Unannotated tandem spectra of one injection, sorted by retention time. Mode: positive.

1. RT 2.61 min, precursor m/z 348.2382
mz,INTENSITY
157.134,0.14
166.084,0.12
181.094,0.11
185.124,0.09
198.096,0.05
215.125,0.12
229.142,0.70
230.144,0.14
330.134,0.09
348.236,1.00

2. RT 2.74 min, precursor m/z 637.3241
mz,INTENSITY
211.122,0.10
269.128,0.16
271.142,0.10
284.158,0.08
285.159,0.18
343.166,0.57
344.172,1.00
345.177,0.19
633.837,0.08
637.323,0.60

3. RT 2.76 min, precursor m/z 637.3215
mz,INTENSITY
159.096,0.16
160.103,0.15
202.041,0.21
211.122,0.16
285.159,0.21
343.164,0.46
344.173,1.00
345.168,0.14
467.799,0.19
637.326,0.61

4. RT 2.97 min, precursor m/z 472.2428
mz,INTENSITY
126.090,0.16
161.089,0.16
213.106,0.33
230.075,0.17
286.124,0.14
287.136,0.63
303.141,0.14
330.134,0.14
347.165,0.33
472.244,1.00

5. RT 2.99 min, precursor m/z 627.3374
mz,INTENSITY
108.078,0.18
150.091,0.47
166.088,0.17
168.101,0.40
231.147,0.22
275.136,0.21
291.171,1.00
292.179,0.17
293.184,0.33
309.173,0.18

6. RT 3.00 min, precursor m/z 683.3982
mz,INTENSITY
152.067,0.12
285.122,0.10
373.174,0.10
439.216,0.15
466.226,0.16
467.232,0.14
483.236,0.15
512.277,1.00
513.276,0.24
591.314,0.15

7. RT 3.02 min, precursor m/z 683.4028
mz,INTENSITY
194.083,0.15
223.120,0.14
255.108,0.14
375.195,0.10
439.220,0.18
440.221,0.11
466.238,0.14
467.225,0.14
512.276,1.00
513.280,0.33

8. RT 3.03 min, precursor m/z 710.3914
mz,INTENSITY
126.092,0.11
220.100,0.09
293.130,0.37
326.170,0.15
459.220,0.12
460.216,0.64
461.195,0.10
585.313,0.37
586.316,0.20
710.388,1.00

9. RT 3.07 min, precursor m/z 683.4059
mz,INTENSITY
194.079,0.11
299.139,0.11
358.153,0.12
387.190,0.17
394.214,0.10
466.233,0.22
483.235,0.11
512.275,1.00
513.275,0.28
591.317,0.29

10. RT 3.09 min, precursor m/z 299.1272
mz,INTENSITY
107.047,0.43
133.063,0.89
239.238,0.18
255.112,0.23
257.244,0.18
263.108,0.48
264.100,0.32
281.120,1.00
282.185,0.20
299.128,0.51

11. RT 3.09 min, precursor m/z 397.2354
mz,INTENSITY
110.058,0.15
138.052,0.29
166.085,0.31
207.093,0.12
208.101,0.23
226.105,1.00
234.095,0.09
327.079,0.07
376.210,0.10
395.228,0.07

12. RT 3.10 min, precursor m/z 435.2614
mz,INTENSITY
116.075,0.25
144.041,0.35
151.122,0.76
152.119,0.24
162.126,0.16
168.077,0.18
207.111,1.00
226.110,0.16
229.162,0.32
433.357,0.16

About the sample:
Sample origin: Homo sapiens
Mass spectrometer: maXis
Sample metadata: clinical group: healthy; material: feces; extract: methanol-water (1:1); method: reverse phase C18, ESI positive, maXis II
Dataset: twin study
MassIVE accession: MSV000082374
